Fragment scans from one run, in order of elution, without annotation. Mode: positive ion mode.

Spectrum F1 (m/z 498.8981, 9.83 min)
```text
93.029[5]
103.013[8]
137.057[9]
140.965[7]
142.009[11]
158.963[59]
175.946[8]
184.889[22]
206.897[6]
226.897[5]
226.953[100]
227.951[8]
228.966[14]
234.123[9]
245.895[11]
255.968[6]
260.929[7]
263.721[8]
274.990[5]
284.822[11]
294.003[8]
294.941[10]
303.110[5]
317.883[7]
321.099[6]
362.923[18]
409.210[8]
430.925[21]
496.533[6]
```

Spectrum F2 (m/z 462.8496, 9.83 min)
```text
90.976[50]
91.982[5]
158.964[66]
170.965[5]
190.925[5]
226.950[100]
227.948[4]
227.966[6]
239.993[5]
252.877[11]
254.905[5]
300.942[5]
316.947[4]
326.875[13]
337.042[4]
339.269[5]
348.938[4]
369.149[4]
386.980[6]
387.307[5]
394.897[4]
418.996[4]
423.969[7]
453.298[5]
460.336[4]
```

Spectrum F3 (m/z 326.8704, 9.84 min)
```text
90.976[100]
135.048[5]
158.966[78]
176.982[5]
203.860[5]
217.927[4]
325.159[5]
```

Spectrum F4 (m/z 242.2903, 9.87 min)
```text
85.103[58]
90.976[25]
107.968[100]
136.083[18]
172.970[25]
174.012[17]
175.942[14]
190.125[23]
200.118[41]
214.099[16]
226.134[18]
```

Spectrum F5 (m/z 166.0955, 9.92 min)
```text
80.952[5]
81.066[3]
94.895[6]
107.060[11]
109.072[5]
119.968[5]
124.088[57]
125.076[5]
130.006[7]
148.083[8]
152.109[7]
166.098[100]
```

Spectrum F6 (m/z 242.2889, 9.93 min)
```text
90.976[3]
101.028[3]
107.966[12]
124.086[3]
125.975[4]
158.962[3]
193.046[4]
198.863[2]
242.285[100]
```

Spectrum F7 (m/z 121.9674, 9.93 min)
```text
80.940[5]
121.965[100]
```

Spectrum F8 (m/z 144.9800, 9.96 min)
```text
121.966[100]
122.969[5]
131.962[14]
144.981[22]
```

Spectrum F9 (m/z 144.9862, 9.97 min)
```text
121.966[100]
131.961[11]
144.983[26]
```

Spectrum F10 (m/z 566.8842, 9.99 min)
```text
90.976[20]
134.999[6]
158.959[10]
159.971[9]
184.889[13]
195.966[6]
216.919[7]
226.953[100]
232.867[8]
275.014[6]
277.216[6]
283.283[5]
292.888[7]
294.936[18]
296.944[8]
296.990[8]
309.319[7]
310.315[6]
311.301[9]
312.947[5]
321.173[5]
326.931[5]
362.925[59]
400.925[6]
414.957[5]
428.962[8]
429.162[6]
430.917[29]
435.068[5]
472.758[7]
546.524[6]
548.460[8]
564.267[5]
564.619[11]
565.258[5]
565.297[6]
```

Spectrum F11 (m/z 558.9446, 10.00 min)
```text
90.958[14]
90.977[38]
108.986[12]
120.986[17]
135.004[15]
138.130[14]
146.174[13]
158.962[63]
184.074[12]
184.981[13]
190.971[12]
200.961[17]
216.924[65]
217.089[12]
226.950[100]
285.012[11]
286.982[17]
294.947[13]
299.893[12]
305.934[12]
320.881[13]
326.866[12]
332.004[12]
332.973[12]
352.895[33]
355.235[13]
373.164[11]
375.017[15]
420.888[21]
423.085[12]
441.873[13]
443.958[14]
490.948[12]
518.936[11]
530.796[16]
556.442[25]
```

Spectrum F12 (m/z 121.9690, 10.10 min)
```text
81.680[7]
121.966[100]
```

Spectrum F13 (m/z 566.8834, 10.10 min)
```text
90.977[17]
129.988[6]
140.976[6]
149.064[6]
151.013[8]
158.964[44]
163.029[8]
170.131[6]
226.904[6]
226.953[100]
252.881[6]
270.287[7]
281.280[8]
294.938[8]
298.989[7]
310.315[15]
310.912[6]
310.972[5]
316.861[5]
328.901[5]
333.003[9]
361.241[8]
362.890[15]
362.928[38]
362.989[8]
363.933[8]
368.050[7]
382.187[6]
402.302[8]
403.946[7]
430.919[48]
431.871[15]
432.870[7]
509.327[9]
528.981[7]
563.372[6]
```

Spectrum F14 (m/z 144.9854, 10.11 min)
```text
121.966[100]
122.968[4]
131.962[11]
144.982[28]
```

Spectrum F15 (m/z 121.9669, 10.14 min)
```text
80.937[4]
121.966[100]
```

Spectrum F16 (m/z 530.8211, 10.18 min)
```text
90.976[18]
158.965[27]
226.952[100]
227.956[6]
294.954[5]
362.940[5]
490.986[4]
```

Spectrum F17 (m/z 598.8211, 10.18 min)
```text
90.975[14]
146.911[4]
158.964[40]
159.974[5]
168.041[5]
173.981[4]
176.985[5]
185.892[5]
195.099[4]
200.955[4]
222.974[9]
226.950[100]
227.947[7]
271.027[7]
284.815[4]
294.897[5]
294.942[14]
296.929[4]
300.850[4]
362.925[46]
366.973[4]
368.953[7]
394.885[8]
406.326[5]
430.916[11]
462.934[6]
504.929[7]
531.080[7]
596.340[5]
596.392[5]
596.472[6]
596.878[4]
596.968[5]
```

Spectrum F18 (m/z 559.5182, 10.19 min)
```text
90.977[27]
107.967[7]
132.987[7]
148.976[8]
158.964[23]
172.980[7]
184.888[11]
200.947[12]
218.922[10]
226.952[52]
242.893[8]
242.985[8]
243.282[10]
252.221[7]
253.141[7]
283.147[7]
286.004[7]
294.949[9]
299.010[10]
300.955[12]
340.969[9]
355.155[10]
355.205[8]
363.225[8]
388.946[7]
389.956[9]
393.010[7]
420.880[11]
430.931[10]
442.906[9]
495.013[8]
536.361[9]
557.372[10]
557.465[10]
557.839[9]
559.516[100]
```

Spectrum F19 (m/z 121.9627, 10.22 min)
```text
121.966[100]
122.074[5]
122.097[14]
```

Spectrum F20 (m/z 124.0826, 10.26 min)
```text
83.059[100]
116.971[26]
```

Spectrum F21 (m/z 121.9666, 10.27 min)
```text
121.072[8]
121.967[100]
122.094[9]
```

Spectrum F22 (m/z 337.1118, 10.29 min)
```text
90.969[22]
132.988[16]
135.003[100]
151.099[18]
159.092[17]
169.005[18]
183.106[25]
200.972[15]
203.081[16]
211.099[16]
225.007[15]
226.950[17]
268.966[16]
270.983[33]
294.323[18]
335.108[16]
335.209[36]
335.241[20]
```

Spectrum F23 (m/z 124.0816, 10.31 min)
```text
83.060[100]
```

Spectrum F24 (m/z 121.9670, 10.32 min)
```text
105.071[10]
121.965[100]
```

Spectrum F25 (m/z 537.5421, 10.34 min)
```text
90.977[9]
135.011[5]
169.002[4]
177.023[6]
195.969[5]
200.952[18]
202.978[4]
205.191[4]
226.951[9]
243.946[4]
268.998[4]
281.296[23]
282.282[100]
283.285[13]
285.054[6]
290.796[4]
298.998[5]
299.307[21]
300.313[6]
336.933[13]
400.028[7]
403.859[6]
404.928[8]
407.738[4]
534.331[4]
535.311[7]
```

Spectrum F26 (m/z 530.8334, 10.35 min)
```text
81.084[6]
90.977[14]
154.084[6]
158.935[4]
158.965[54]
191.016[4]
226.953[100]
227.954[10]
228.987[6]
256.955[9]
267.983[4]
289.914[4]
327.006[4]
329.890[5]
362.936[5]
392.795[4]
396.870[4]
415.932[4]
461.029[5]
493.039[5]
515.373[6]
528.983[5]
```

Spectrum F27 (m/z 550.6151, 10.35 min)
```text
90.976[28]
107.969[25]
135.000[15]
140.972[16]
158.902[13]
158.961[11]
168.038[18]
184.973[13]
189.003[14]
214.046[10]
217.042[12]
226.952[13]
236.917[10]
243.940[23]
253.046[11]
268.298[10]
282.968[14]
285.108[10]
296.325[11]
297.111[15]
297.305[10]
298.348[100]
299.348[14]
311.966[17]
342.223[14]
394.817[15]
414.321[13]
434.320[11]
484.930[10]
491.026[10]
507.931[11]
511.353[16]
525.003[11]
530.346[19]
548.299[14]
548.579[15]
```

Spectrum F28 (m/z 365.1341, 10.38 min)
```text
90.975[90]
152.967[4]
158.966[73]
159.971[11]
184.886[4]
226.951[100]
227.952[13]
228.957[8]
229.963[5]
231.060[4]
231.095[4]
232.087[5]
252.880[4]
298.919[4]
299.135[6]
365.134[56]
```

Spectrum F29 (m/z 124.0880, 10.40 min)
```text
84.039[1]
124.087[100]
```

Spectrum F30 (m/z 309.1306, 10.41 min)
```text
82.945[6]
107.971[7]
114.129[10]
147.008[8]
149.177[5]
172.975[7]
174.068[6]
202.953[7]
208.086[7]
242.100[9]
243.024[9]
307.148[15]
307.199[6]
307.312[9]
309.132[100]
```

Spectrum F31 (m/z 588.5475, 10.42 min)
```text
106.969[47]
183.980[43]
200.924[55]
204.983[57]
213.985[47]
216.898[41]
223.988[65]
226.944[100]
233.015[71]
246.998[51]
248.924[59]
252.884[47]
252.976[49]
315.115[45]
318.092[37]
318.997[80]
336.991[57]
349.091[53]
352.910[73]
354.902[41]
376.978[51]
383.002[57]
388.940[51]
398.821[47]
427.960[47]
444.985[47]
451.001[82]
452.963[45]
454.110[39]
457.193[61]
494.887[61]
499.962[39]
547.024[59]
585.482[45]
585.545[47]
585.809[43]
```

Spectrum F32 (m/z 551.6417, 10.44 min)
```text
90.977[15]
125.023[17]
132.988[10]
172.987[24]
173.024[11]
195.978[14]
208.980[15]
236.240[34]
237.237[10]
256.997[16]
262.085[15]
264.268[12]
281.076[12]
282.283[15]
283.055[20]
298.348[100]
307.116[17]
335.885[10]
339.305[11]
345.249[18]
356.149[12]
356.951[12]
360.893[13]
386.975[15]
410.429[12]
413.142[15]
425.202[11]
429.973[11]
461.108[14]
485.008[15]
491.680[19]
509.007[16]
543.910[14]
548.502[11]
549.588[11]
550.055[13]
```

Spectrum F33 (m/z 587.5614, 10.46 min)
```text
125.985[23]
134.998[23]
140.977[19]
148.984[18]
158.960[16]
173.095[17]
184.997[20]
201.962[20]
216.909[16]
226.923[23]
226.954[100]
242.904[22]
243.912[20]
274.960[23]
282.979[20]
298.197[18]
312.323[23]
323.312[19]
325.006[17]
336.925[19]
352.901[20]
354.900[18]
381.032[17]
398.132[23]
420.858[24]
452.984[19]
454.967[20]
467.223[20]
503.046[17]
509.968[25]
517.194[17]
518.975[31]
519.135[20]
521.953[17]
529.125[20]
536.519[20]
```

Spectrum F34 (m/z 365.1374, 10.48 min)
```text
90.977[92]
158.964[93]
159.967[6]
162.999[14]
226.952[100]
227.950[6]
277.172[5]
365.134[46]
```

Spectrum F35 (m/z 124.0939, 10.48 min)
```text
82.064[49]
84.043[94]
107.060[100]
```

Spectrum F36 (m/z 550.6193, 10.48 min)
```text
124.091[18]
129.128[16]
140.066[28]
169.031[14]
170.031[13]
198.990[13]
201.013[13]
204.987[18]
216.922[35]
226.961[20]
243.947[20]
258.971[22]
261.108[12]
277.105[13]
283.062[19]
286.133[17]
296.326[34]
296.892[16]
298.349[100]
305.956[14]
311.941[16]
313.032[16]
318.095[19]
326.906[22]
345.237[13]
346.250[18]
349.095[15]
354.815[19]
413.961[21]
415.007[14]
447.068[17]
467.150[19]
468.992[19]
481.034[13]
481.094[13]
548.559[17]
```

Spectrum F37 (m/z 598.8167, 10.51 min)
```text
90.975[15]
132.990[6]
158.965[18]
160.052[6]
162.999[6]
169.993[6]
176.973[7]
226.952[100]
227.957[9]
231.004[7]
235.975[6]
256.956[6]
260.961[9]
293.904[6]
294.940[24]
322.964[6]
324.895[7]
362.927[47]
363.927[7]
386.952[8]
394.888[6]
429.021[6]
430.909[8]
433.016[6]
437.951[6]
440.871[6]
445.882[6]
462.957[7]
463.064[8]
474.950[7]
504.926[13]
551.052[6]
551.967[10]
596.295[7]
596.612[6]
596.874[6]
```

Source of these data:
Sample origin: Homo sapiens
Mass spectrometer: impact
Preparation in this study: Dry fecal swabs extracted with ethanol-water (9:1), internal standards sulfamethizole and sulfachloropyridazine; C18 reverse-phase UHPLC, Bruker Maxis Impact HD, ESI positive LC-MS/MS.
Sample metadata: time: day 0; material: feces; extract: ethanol-water (9:1); clinical group: healthy; method: C18 reverse phase, ESI positive, Maxis Impact HD
Study: Malawi Legume Study
